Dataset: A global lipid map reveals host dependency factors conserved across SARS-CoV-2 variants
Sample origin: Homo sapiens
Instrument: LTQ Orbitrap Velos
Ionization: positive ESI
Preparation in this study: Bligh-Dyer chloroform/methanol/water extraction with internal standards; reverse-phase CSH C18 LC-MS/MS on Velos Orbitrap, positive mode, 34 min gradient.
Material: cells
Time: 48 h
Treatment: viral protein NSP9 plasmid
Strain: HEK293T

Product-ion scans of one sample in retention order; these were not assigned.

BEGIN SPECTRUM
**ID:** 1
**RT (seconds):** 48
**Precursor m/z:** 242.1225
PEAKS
- 158.0964; 0.18
- 165.1207; 0.07
- 179.1989; 0.11
- 183.1102; 0.07
- 189.0727; 0.07
- 196.0833; 0.06
- 200.2448; 0.12
- 210.2007; 0.06
- 224.1440; 0.07
- 225.1116; 1.00
END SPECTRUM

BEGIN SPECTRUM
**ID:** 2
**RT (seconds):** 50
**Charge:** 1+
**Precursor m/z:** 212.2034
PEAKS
- 103.0662; 0.09
- 107.9863; 0.16
- 140.0320; 0.42
- 141.0180; 0.54
- 150.0854; 0.58
- 152.1104; 0.29
- 153.1866; 0.38
- 177.1889; 0.15
- 178.1349; 0.66
- 195.2178; 1.00
END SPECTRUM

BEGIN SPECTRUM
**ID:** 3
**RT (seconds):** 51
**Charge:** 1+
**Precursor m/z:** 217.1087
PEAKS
- 111.1112; 0.14
- 143.0395; 0.16
- 155.1445; 0.66
- 158.0099; 0.10
- 173.1349; 1.00
- 199.1294; 0.96
- 200.1203; 0.17
END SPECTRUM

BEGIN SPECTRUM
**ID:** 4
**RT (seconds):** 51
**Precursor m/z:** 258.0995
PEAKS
- 121.1006; 0.02
- 139.0118; 0.02
- 140.0773; 0.02
- 143.1844; 0.02
- 192.1252; 0.02
- 248.8702; 0.02
- 258.0975; 1.00
END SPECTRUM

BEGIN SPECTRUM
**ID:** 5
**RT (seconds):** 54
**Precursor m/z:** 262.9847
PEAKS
- 105.0342; 0.35
- 123.1491; 0.21
- 124.1654; 0.17
- 132.1116; 0.09
- 152.9265; 0.12
- 155.1698; 0.10
- 180.9896; 0.13
- 203.0942; 0.45
- 245.3080; 1.00
- 246.2762; 0.38
END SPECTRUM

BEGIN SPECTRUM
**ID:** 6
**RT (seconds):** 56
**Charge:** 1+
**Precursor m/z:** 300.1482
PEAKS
- 189.2155; 0.09
- 198.1509; 0.14
- 226.2135; 0.12
- 241.2446; 0.07
- 243.1231; 0.10
- 258.1911; 0.14
- 260.0237; 0.20
- 268.3302; 0.84
- 282.3388; 1.00
- 283.2592; 0.57
END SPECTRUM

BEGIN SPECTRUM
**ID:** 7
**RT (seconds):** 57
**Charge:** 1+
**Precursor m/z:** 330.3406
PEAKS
- 98.9848; 0.01
- 104.9931; 0.02
- 142.1119; 0.01
- 185.9881; 0.01
- 186.0596; 0.02
- 194.0959; 0.01
- 269.2686; 0.01
- 312.3286; 0.02
- 323.9994; 0.01
- 330.3381; 1.00
END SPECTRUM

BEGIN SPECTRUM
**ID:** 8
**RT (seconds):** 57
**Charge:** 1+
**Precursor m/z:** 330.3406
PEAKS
- 240.2647; 0.27
- 248.1360; 0.37
- 249.1028; 0.30
- 254.1811; 0.42
- 255.1801; 0.76
- 256.2444; 0.33
- 258.2192; 0.29
- 273.2548; 0.35
- 274.1846; 0.34
- 312.2128; 1.00
END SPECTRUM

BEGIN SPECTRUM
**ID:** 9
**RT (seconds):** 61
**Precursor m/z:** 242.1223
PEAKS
- 129.0963; 0.07
- 142.0534; 0.09
- 224.1934; 1.00
- 225.2175; 0.52
- 234.1688; 0.11
END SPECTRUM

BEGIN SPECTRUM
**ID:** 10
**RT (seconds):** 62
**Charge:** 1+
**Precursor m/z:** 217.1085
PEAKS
- 129.0410; 0.13
- 155.0783; 0.74
- 157.0304; 0.05
- 158.0160; 0.06
- 173.0282; 0.62
- 199.0550; 1.00
END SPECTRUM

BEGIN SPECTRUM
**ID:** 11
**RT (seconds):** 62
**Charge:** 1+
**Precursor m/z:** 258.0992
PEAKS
- 108.0687; 0.02
- 138.0438; 0.02
- 148.8373; 0.02
- 164.8509; 0.02
- 258.0970; 1.00
END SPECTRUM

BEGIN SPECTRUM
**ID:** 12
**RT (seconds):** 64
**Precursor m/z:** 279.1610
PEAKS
- 123.1457; 0.13
- 137.1614; 0.10
- 149.0097; 0.22
- 151.0710; 0.09
- 197.0881; 0.09
- 205.1017; 1.00
- 221.1601; 0.25
- 243.2976; 0.15
- 249.1272; 0.16
- 261.2210; 0.19
END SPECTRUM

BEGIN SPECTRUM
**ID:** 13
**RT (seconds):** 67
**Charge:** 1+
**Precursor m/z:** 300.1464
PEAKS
- 170.0888; 0.10
- 180.1149; 0.13
- 195.0931; 0.11
- 226.2704; 0.30
- 237.2496; 0.31
- 241.0746; 0.16
- 265.2502; 0.11
- 269.3127; 0.28
- 282.2656; 1.00
- 283.2729; 0.57
END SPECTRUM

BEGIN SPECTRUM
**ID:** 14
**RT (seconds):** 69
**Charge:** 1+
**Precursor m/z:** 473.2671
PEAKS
- 172.0980; 0.29
- 341.2447; 0.60
- 353.3952; 0.26
- 388.3006; 0.31
- 390.8958; 0.74
- 399.2173; 0.58
- 413.0806; 1.00
- 415.1017; 0.37
- 430.2248; 0.48
- 455.5387; 0.58
END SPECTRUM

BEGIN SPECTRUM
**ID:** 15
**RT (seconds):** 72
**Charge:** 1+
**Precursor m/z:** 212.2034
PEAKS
- 127.1553; 0.08
- 152.1983; 0.11
- 153.1273; 0.65
- 178.1901; 0.24
- 179.1934; 0.65
- 195.1512; 1.00
END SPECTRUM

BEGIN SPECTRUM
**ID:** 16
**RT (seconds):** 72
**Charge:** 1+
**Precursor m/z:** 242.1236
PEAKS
- 124.8318; 0.05
- 140.1667; 0.05
- 166.1329; 0.09
- 169.0883; 0.13
- 196.1094; 0.29
- 207.0502; 0.06
- 224.2752; 0.08
- 225.1927; 1.00
END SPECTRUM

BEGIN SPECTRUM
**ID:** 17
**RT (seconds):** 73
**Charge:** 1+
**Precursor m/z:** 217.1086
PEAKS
- 129.0078; 0.08
- 155.1066; 0.85
- 159.0190; 0.07
- 173.1628; 1.00
END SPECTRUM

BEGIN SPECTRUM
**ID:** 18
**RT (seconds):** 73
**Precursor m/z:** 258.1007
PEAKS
- 135.0404; 0.02
- 145.8793; 0.02
- 163.9929; 0.02
- 182.8669; 0.02
- 194.0331; 0.02
- 217.2087; 0.02
- 258.0971; 1.00
END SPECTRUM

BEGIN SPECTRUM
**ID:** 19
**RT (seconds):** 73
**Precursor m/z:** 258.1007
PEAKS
- 142.1529; 0.09
- 214.0834; 0.05
- 216.9236; 0.24
- 240.1064; 1.00
- 241.2168; 0.36
END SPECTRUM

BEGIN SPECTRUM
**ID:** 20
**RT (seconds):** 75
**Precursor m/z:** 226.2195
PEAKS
- 72.0685; 0.62
- 125.0910; 0.25
- 149.9891; 1.00
- 152.1616; 0.43
- 166.2023; 0.46
- 167.1958; 0.95
- 181.1637; 0.45
- 184.0320; 0.30
- 193.2404; 0.33
- 208.2233; 0.63
END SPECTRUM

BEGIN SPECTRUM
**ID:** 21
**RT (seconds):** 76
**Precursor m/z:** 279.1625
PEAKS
- 137.1821; 0.24
- 149.0934; 0.12
- 153.0512; 0.14
- 163.1540; 0.24
- 175.1938; 0.09
- 181.1808; 0.10
- 205.1585; 1.00
- 237.1732; 0.16
- 261.1568; 0.26
- 262.1759; 0.20
END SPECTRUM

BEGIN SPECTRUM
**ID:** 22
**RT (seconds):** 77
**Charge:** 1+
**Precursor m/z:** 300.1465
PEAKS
- 137.0735; 0.04
- 145.9364; 0.06
- 185.9523; 0.06
- 199.0859; 0.05
- 212.2257; 0.09
- 215.0815; 0.07
- 257.8094; 0.05
- 268.2954; 1.00
- 283.2561; 0.75
END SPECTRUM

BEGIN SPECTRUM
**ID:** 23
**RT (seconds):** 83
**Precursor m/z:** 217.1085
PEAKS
- 103.1076; 0.05
- 155.0435; 0.69
- 158.0376; 0.08
- 173.1758; 1.00
- 199.1811; 0.48
END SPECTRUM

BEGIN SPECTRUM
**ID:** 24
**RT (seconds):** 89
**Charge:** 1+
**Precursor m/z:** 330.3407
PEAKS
- 95.9705; 0.01
- 97.0900; 0.01
- 120.0108; 0.01
- 157.9122; 0.01
- 186.0589; 0.03
- 197.2266; 0.02
- 269.9015; 0.01
- 312.3279; 0.01
- 323.9954; 0.01
- 330.3386; 1.00
END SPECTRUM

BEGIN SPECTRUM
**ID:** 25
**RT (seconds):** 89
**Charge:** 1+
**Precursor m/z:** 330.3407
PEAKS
- 186.1302; 0.64
- 238.2813; 1.00
- 248.2723; 0.55
- 249.1672; 0.62
- 252.0064; 1.00
- 253.1034; 0.68
- 254.9818; 0.66
- 270.2682; 0.78
- 272.2181; 0.67
- 273.0422; 0.76
END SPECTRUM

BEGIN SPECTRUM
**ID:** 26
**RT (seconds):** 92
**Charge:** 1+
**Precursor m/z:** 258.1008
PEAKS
- 115.1270; 0.02
- 124.0909; 0.02
- 192.0333; 0.02
- 197.1706; 0.02
- 214.9649; 0.02
- 230.1809; 0.02
- 238.9169; 0.02
- 258.0974; 1.00
END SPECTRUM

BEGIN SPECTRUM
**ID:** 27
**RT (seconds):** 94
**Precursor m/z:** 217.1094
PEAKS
- 111.0951; 0.12
- 114.9542; 0.04
- 155.1311; 0.63
- 158.2077; 0.11
- 161.2039; 0.10
- 173.0800; 0.87
- 199.1984; 1.00
END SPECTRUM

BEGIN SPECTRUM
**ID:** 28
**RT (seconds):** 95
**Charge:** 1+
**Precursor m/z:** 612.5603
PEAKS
- 339.3377; 0.20
- 355.1270; 0.53
- 356.1056; 0.54
- 357.1523; 1.00
- 526.8622; 0.39
- 530.0975; 0.24
- 531.0936; 0.22
- 552.0200; 0.20
- 565.1712; 0.33
- 595.1724; 0.36
END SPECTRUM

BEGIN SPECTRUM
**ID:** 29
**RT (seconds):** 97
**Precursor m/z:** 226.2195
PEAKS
- 122.0491; 0.15
- 140.0708; 0.15
- 150.1590; 1.00
- 152.1322; 0.40
- 155.2010; 0.17
- 192.1804; 0.20
- 194.1910; 0.18
- 198.1643; 0.32
- 198.8542; 0.26
- 209.2520; 1.00
END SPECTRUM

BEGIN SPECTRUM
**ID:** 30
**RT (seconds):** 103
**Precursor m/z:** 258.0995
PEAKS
- 157.1966; 0.02
- 201.9573; 0.02
- 212.8774; 0.02
- 249.7673; 0.02
- 258.0974; 1.00
END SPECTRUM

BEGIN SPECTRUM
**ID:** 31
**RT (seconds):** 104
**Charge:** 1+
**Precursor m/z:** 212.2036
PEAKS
- 122.0937; 0.08
- 124.1609; 0.21
- 125.0821; 0.08
- 140.1512; 0.20
- 153.1358; 0.37
- 169.9656; 0.04
- 194.2084; 1.00
END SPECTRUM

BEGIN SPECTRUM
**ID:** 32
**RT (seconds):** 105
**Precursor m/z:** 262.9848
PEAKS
- 105.1258; 0.61
- 137.1663; 0.10
- 157.1704; 0.45
- 173.2263; 0.15
- 220.9512; 0.32
- 222.0935; 0.04
- 231.1812; 0.36
- 236.1783; 0.43
- 245.3057; 1.00
END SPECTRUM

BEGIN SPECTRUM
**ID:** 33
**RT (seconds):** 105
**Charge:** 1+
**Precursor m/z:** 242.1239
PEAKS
- 91.9278; 0.02
- 99.9952; 0.01
- 114.0272; 0.01
- 128.8652; 0.02
- 152.0747; 0.02
- 159.1244; 0.02
- 160.0666; 0.02
- 161.1259; 0.02
- 207.1385; 0.02
- 242.1219; 1.00
END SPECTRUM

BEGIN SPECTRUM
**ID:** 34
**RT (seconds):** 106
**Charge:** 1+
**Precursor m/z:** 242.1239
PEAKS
- 72.0145; 0.07
- 113.0572; 0.07
- 142.1823; 0.07
- 182.2115; 0.05
- 183.1090; 0.09
- 207.1359; 0.49
- 224.2418; 0.36
- 225.1289; 1.00
END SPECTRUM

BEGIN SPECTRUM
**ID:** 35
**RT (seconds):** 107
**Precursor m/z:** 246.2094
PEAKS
- 176.2726; 0.20
- 228.3737; 1.00
- 229.2975; 0.43
END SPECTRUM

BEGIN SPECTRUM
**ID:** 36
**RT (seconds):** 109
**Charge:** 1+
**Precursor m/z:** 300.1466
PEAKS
- 99.1147; 0.13
- 105.0913; 0.06
- 191.0119; 0.08
- 199.1710; 0.09
- 203.0297; 0.07
- 254.2267; 0.17
- 263.2248; 0.08
- 268.3294; 0.61
- 282.3384; 1.00
- 283.2928; 0.48
END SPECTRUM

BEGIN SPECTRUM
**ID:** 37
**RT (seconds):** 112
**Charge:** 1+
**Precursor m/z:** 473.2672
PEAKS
- 255.1949; 0.58
- 309.2456; 0.34
- 321.0927; 0.49
- 357.1473; 0.38
- 386.8583; 0.20
- 399.0109; 0.22
- 413.0562; 0.23
- 415.4278; 0.44
- 429.0797; 0.30
- 455.1631; 1.00
END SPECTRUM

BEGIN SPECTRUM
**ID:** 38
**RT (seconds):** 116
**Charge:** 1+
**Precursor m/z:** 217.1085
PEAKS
- 155.1287; 0.86
- 158.0732; 0.08
- 161.1840; 0.07
- 173.1512; 1.00
- 199.0450; 0.94
END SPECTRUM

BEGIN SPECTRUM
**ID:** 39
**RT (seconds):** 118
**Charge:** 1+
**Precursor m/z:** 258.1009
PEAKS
- 121.1127; 0.02
- 135.9626; 0.02
- 189.0811; 0.02
- 210.9769; 0.02
- 247.2512; 0.02
- 258.0975; 1.00
END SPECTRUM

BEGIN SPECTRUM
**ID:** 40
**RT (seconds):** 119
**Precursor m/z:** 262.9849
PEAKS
- 93.9911; 0.18
- 105.0600; 0.34
- 181.0102; 0.10
- 219.1187; 0.06
- 245.3053; 1.00
END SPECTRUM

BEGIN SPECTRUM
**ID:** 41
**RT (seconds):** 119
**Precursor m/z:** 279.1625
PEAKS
- 99.9902; 0.36
- 106.8473; 0.33
- 200.9506; 0.32
- 208.9993; 0.37
- 220.9731; 1.00
- 272.8607; 0.33
END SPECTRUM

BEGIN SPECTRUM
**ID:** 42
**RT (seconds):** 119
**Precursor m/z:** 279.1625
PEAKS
- 139.1027; 0.16
- 149.0317; 0.31
- 165.0866; 0.14
- 177.2228; 0.23
- 205.0697; 1.00
- 219.0687; 0.15
- 221.0154; 0.13
- 237.0070; 0.16
- 261.1331; 0.74
- 262.2823; 0.17
END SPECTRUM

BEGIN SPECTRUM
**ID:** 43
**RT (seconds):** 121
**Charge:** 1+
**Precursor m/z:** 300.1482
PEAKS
- 199.0475; 0.08
- 229.1391; 0.13
- 265.2184; 0.16
- 282.2586; 0.45
- 283.2122; 1.00
END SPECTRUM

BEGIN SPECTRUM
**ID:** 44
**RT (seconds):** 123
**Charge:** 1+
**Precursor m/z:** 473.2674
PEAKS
- 228.1775; 0.38
- 334.3476; 0.75
- 385.1853; 0.45
- 388.1086; 0.63
- 397.4435; 0.36
- 415.2334; 1.00
- 424.3572; 0.56
- 445.2978; 0.53
- 455.2234; 0.90
- 456.3802; 0.63
END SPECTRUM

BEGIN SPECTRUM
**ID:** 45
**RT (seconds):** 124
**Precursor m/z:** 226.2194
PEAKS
- 83.0958; 0.21
- 136.1183; 0.32
- 139.1192; 0.29
- 148.1171; 0.16
- 150.1409; 0.42
- 166.1608; 0.66
- 167.1252; 0.83
- 193.1636; 0.70
- 208.1612; 1.00
- 209.1263; 0.10
END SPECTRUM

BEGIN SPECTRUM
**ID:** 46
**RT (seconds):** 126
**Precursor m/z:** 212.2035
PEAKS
- 72.0894; 1.00
- 127.1207; 0.12
- 136.1710; 0.41
- 150.1463; 0.21
- 152.1437; 0.32
- 176.0872; 0.20
- 179.1500; 0.14
- 180.1665; 0.28
- 194.1475; 0.32
- 195.1221; 0.77
END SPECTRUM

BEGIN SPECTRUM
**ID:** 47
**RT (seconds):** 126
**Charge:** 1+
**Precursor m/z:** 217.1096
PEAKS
- 102.1336; 0.05
- 129.1082; 0.18
- 142.9839; 0.07
- 155.0591; 0.92
- 173.0849; 1.00
- 199.1409; 0.40
END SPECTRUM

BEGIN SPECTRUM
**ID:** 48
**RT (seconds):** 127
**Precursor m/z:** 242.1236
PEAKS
- 88.1064; 0.16
- 156.9190; 0.06
- 181.0315; 0.12
- 207.1672; 0.20
- 214.1547; 0.16
- 224.2040; 0.38
- 225.2032; 1.00
END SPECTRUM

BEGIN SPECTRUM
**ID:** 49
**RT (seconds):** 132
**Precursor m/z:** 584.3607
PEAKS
- 133.0629; 0.11
- 214.9168; 0.12
- 221.1682; 0.13
- 235.0933; 0.14
- 531.8934; 0.16
- 553.0134; 0.26
- 554.0458; 0.24
- 567.2563; 0.78
- 572.6778; 1.00
- 575.7943; 0.36
END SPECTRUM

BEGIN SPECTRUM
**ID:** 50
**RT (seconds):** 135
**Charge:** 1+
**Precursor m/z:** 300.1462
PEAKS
- 184.2352; 0.05
- 242.1393; 0.06
- 268.2371; 0.22
- 269.2974; 0.09
- 280.9991; 0.08
- 282.2609; 0.16
- 283.2699; 1.00
END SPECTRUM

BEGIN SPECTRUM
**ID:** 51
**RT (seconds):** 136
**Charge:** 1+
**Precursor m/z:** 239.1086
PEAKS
- 89.0619; 0.33
- 107.0154; 0.04
- 131.1275; 0.09
- 133.0962; 1.00
- 151.1107; 0.07
- 177.1727; 0.15
- 195.1387; 0.11
- 221.1009; 0.22
END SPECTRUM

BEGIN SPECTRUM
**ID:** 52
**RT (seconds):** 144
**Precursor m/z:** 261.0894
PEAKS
- 107.0942; 0.40
- 148.1860; 0.08
- 173.1973; 0.11
- 199.2035; 0.13
- 200.2539; 0.43
- 215.2642; 0.15
- 217.2031; 0.06
- 220.1206; 1.00
- 226.0030; 0.15
END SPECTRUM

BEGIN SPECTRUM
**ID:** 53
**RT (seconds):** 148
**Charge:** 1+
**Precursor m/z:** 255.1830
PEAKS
- 113.1537; 0.23
- 155.1479; 0.42
- 156.1671; 0.15
- 173.0386; 0.15
- 186.9613; 0.78
- 195.1807; 0.46
- 196.1854; 0.18
- 197.0961; 0.21
- 213.1597; 0.19
- 237.2777; 1.00
END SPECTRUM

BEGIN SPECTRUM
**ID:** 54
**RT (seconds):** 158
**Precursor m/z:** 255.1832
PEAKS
- 105.0340; 0.07
- 172.9382; 0.45
- 186.9622; 1.00
- 195.1035; 0.05
- 237.2319; 0.10
END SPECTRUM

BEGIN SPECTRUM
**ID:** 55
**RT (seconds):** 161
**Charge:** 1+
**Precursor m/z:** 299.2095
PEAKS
- 155.0901; 0.13
- 184.1583; 0.05
- 198.1071; 1.00
- 199.1048; 0.06
- 216.9966; 0.05
- 256.1129; 0.10
- 267.1950; 0.16
- 268.2551; 0.06
- 281.2898; 0.08
- 282.2328; 0.07
END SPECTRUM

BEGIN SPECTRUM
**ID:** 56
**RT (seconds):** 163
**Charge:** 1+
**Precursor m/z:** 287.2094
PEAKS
- 155.0629; 0.18
- 171.1088; 0.11
- 177.0992; 0.16
- 184.1734; 0.49
- 226.0891; 0.17
- 227.0638; 0.11
- 241.1872; 0.06
- 255.1117; 1.00
- 256.2083; 0.08
- 269.1479; 0.09
END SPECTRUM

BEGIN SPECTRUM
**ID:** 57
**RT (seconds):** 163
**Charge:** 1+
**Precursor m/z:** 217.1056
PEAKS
- 111.0180; 0.14
- 155.1275; 0.52
- 156.1425; 0.05
- 173.2174; 0.65
- 185.1408; 0.13
- 189.2263; 0.08
- 199.2025; 1.00
- 200.1689; 0.10
END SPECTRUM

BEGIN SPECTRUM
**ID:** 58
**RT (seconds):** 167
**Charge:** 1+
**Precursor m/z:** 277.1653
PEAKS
- 167.1168; 0.40
- 201.1867; 0.45
- 203.0674; 1.00
- 217.0818; 0.33
- 219.0722; 0.43
- 221.1845; 0.56
- 235.2853; 0.42
- 245.3036; 0.72
- 249.2217; 0.63
- 258.8470; 0.61
END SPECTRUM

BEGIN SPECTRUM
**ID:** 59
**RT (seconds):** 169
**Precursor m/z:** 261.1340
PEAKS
- 156.0818; 0.04
- 161.1768; 0.13
- 162.1870; 0.05
- 203.1460; 1.00
- 225.2184; 0.07
- 229.1495; 0.12
- 234.1053; 0.06
END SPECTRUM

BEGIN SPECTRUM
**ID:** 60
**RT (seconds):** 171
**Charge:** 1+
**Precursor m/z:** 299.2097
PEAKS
- 155.1648; 0.07
- 198.2430; 1.00
- 219.2029; 0.05
- 225.2559; 0.04
- 256.2440; 0.16
- 267.1544; 0.17
- 268.3080; 0.31
- 281.1474; 0.18
END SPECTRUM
